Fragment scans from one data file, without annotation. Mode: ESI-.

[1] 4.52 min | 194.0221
mz:122.037 h:71 | mz:150.032 h:92 | mz:194.022 h:100

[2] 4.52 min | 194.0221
mz:194.022 h:100

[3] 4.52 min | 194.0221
mz:122.037 h:66 | mz:150.032 h:84 | mz:166.027 h:5 | mz:194.022 h:100

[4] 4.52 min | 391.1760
mz:391.176 h:100

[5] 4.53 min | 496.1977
mz:482.219 h:100 | mz:483.222 h:29 | mz:484.225 h:6 | mz:496.198 h:40

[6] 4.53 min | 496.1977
mz:123.009 h:35 | mz:190.051 h:24 | mz:314.067 h:51 | mz:358.057 h:41 | mz:366.135 h:21 | mz:427.128 h:87 | mz:496.201 h:100

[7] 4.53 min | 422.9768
mz:422.977 h:100

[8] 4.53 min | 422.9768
mz:202.079 h:3 | mz:422.977 h:100

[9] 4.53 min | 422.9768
mz:202.079 h:3 | mz:422.977 h:100

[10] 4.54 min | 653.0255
mz:326.009 h:79 | mz:327.009 h:8 | mz:653.026 h:100

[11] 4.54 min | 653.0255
mz:79.957 h:16 | mz:80.965 h:5 | mz:479.026 h:8 | mz:480.033 h:2 | mz:481.042 h:7 | mz:653.026 h:100

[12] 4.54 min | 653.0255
mz:79.957 h:11 | mz:653.026 h:100

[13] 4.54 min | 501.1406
mz:175.027 h:20 | mz:202.079 h:18 | mz:501.138 h:100

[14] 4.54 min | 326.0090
mz:79.957 h:3 | mz:124.017 h:3 | mz:126.905 h:3 | mz:202.002 h:3 | mz:202.079 h:6 | mz:326.009 h:100

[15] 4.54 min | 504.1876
mz:61.988 h:100 | mz:202.079 h:4

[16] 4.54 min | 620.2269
mz:78.959 h:100 | mz:96.970 h:7 | mz:171.006 h:52 | mz:202.051 h:4 | mz:202.079 h:10 | mz:375.072 h:11 | mz:379.143 h:4 | mz:551.156 h:43 | mz:620.226 h:41

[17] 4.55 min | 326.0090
mz:79.957 h:16 | mz:80.917 h:9 | mz:123.009 h:9 | mz:124.017 h:10 | mz:126.905 h:19 | mz:202.002 h:19 | mz:202.079 h:14 | mz:326.009 h:100

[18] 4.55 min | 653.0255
mz:79.957 h:55 | mz:80.965 h:18 | mz:202.079 h:7 | mz:479.027 h:32 | mz:481.042 h:11 | mz:653.026 h:100

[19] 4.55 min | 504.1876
mz:61.989 h:100 | mz:504.188 h:13

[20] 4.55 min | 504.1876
mz:61.988 h:100 | mz:504.185 h:18

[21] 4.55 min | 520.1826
mz:341.049 h:11 | mz:441.192 h:8 | mz:477.169 h:18 | mz:478.172 h:4 | mz:479.165 h:6 | mz:487.197 h:53 | mz:488.201 h:15 | mz:503.192 h:21 | mz:504.188 h:100 | mz:505.191 h:23 | mz:506.193 h:4 | mz:520.183 h:22

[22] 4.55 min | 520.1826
mz:61.988 h:100 | mz:202.079 h:4

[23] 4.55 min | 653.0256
mz:79.957 h:15 | mz:80.965 h:5 | mz:202.079 h:3 | mz:479.026 h:8 | mz:480.033 h:2 | mz:481.042 h:7 | mz:653.026 h:100

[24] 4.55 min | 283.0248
mz:282.986 h:6 | mz:283.025 h:100

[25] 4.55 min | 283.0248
mz:283.025 h:100

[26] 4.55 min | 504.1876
mz:61.988 h:100 | mz:504.187 h:12

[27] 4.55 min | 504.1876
mz:61.988 h:100 | mz:202.079 h:13 | mz:504.185 h:12

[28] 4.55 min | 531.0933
mz:341.049 h:16 | mz:342.052 h:4 | mz:441.192 h:8 | mz:477.169 h:12 | mz:479.165 h:4 | mz:487.197 h:41 | mz:488.201 h:11 | mz:503.192 h:16 | mz:504.188 h:100 | mz:505.191 h:30 | mz:506.194 h:5 | mz:520.183 h:16 | mz:521.186 h:5 | mz:531.093 h:7

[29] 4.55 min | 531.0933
mz:88.988 h:33 | mz:487.104 h:73 | mz:531.094 h:100

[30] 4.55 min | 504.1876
mz:341.049 h:11 | mz:441.192 h:16 | mz:442.195 h:4 | mz:477.169 h:21 | mz:478.172 h:6 | mz:479.165 h:6 | mz:487.197 h:97 | mz:488.201 h:29 | mz:489.203 h:6 | mz:504.188 h:100

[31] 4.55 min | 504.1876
mz:61.988 h:100 | mz:202.079 h:11 | mz:504.188 h:13

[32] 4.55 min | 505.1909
mz:503.193 h:21 | mz:505.191 h:100

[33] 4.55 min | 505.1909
mz:61.988 h:100 | mz:505.191 h:12

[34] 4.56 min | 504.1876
mz:61.988 h:100 | mz:504.187 h:11

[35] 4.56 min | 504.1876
mz:61.988 h:100 | mz:202.079 h:11 | mz:504.187 h:16

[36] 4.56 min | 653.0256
mz:79.957 h:15 | mz:80.965 h:5 | mz:202.079 h:3 | mz:479.026 h:7 | mz:480.033 h:2 | mz:481.042 h:7 | mz:653.026 h:100

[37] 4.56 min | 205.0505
mz:205.051 h:100

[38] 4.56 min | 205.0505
mz:163.040 h:11 | mz:205.051 h:100

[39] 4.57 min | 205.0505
mz:205.051 h:100

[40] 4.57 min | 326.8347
mz:324.837 h:100 | mz:326.835 h:99

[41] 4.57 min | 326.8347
mz:126.905 h:13 | mz:202.079 h:11 | mz:326.835 h:100

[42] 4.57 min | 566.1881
mz:61.988 h:100 | mz:202.079 h:3

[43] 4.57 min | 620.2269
mz:68.915 h:5 | mz:78.959 h:11 | mz:152.996 h:1 | mz:171.007 h:31 | mz:202.052 h:1 | mz:202.079 h:6 | mz:310.073 h:1 | mz:375.073 h:7 | mz:379.143 h:4 | mz:407.061 h:1 | mz:551.157 h:24 | mz:552.158 h:2 | mz:620.228 h:100

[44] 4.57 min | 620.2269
mz:78.959 h:17 | mz:171.007 h:34 | mz:551.157 h:29 | mz:620.227 h:100

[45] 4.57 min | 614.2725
mz:614.272 h:100

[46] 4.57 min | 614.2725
mz:202.079 h:22 | mz:261.125 h:20 | mz:448.217 h:20 | mz:482.206 h:51 | mz:551.277 h:100

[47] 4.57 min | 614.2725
mz:202.079 h:27 | mz:261.124 h:16 | mz:482.206 h:49 | mz:551.276 h:100

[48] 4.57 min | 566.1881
mz:61.988 h:100 | mz:202.079 h:6 | mz:497.167 h:4

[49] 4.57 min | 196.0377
mz:80.965 h:26 | mz:122.037 h:32 | mz:123.045 h:24 | mz:149.024 h:16 | mz:150.032 h:19 | mz:167.035 h:38 | mz:178.027 h:49 | mz:196.038 h:100

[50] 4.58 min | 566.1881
mz:61.988 h:100 | mz:202.079 h:5 | mz:566.180 h:13

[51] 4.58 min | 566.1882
mz:61.988 h:100 | mz:566.186 h:19

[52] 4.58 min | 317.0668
mz:167.035 h:27 | mz:317.067 h:100

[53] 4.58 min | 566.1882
mz:549.198 h:61 | mz:550.201 h:19 | mz:551.204 h:3 | mz:566.188 h:100

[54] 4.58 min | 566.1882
mz:61.988 h:100 | mz:202.079 h:4 | mz:566.188 h:15

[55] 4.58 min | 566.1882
mz:61.988 h:100 | mz:202.079 h:11 | mz:566.189 h:18

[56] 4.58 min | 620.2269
mz:78.959 h:100 | mz:96.970 h:7 | mz:171.006 h:49 | mz:202.051 h:4 | mz:202.079 h:10 | mz:375.072 h:10 | mz:379.142 h:5 | mz:551.156 h:42 | mz:620.226 h:42

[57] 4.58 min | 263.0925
mz:263.092 h:100

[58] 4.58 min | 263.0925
mz:195.030 h:48 | mz:263.093 h:100

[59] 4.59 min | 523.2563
mz:311.173 h:14 | mz:523.257 h:100

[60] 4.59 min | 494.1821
mz:494.182 h:100
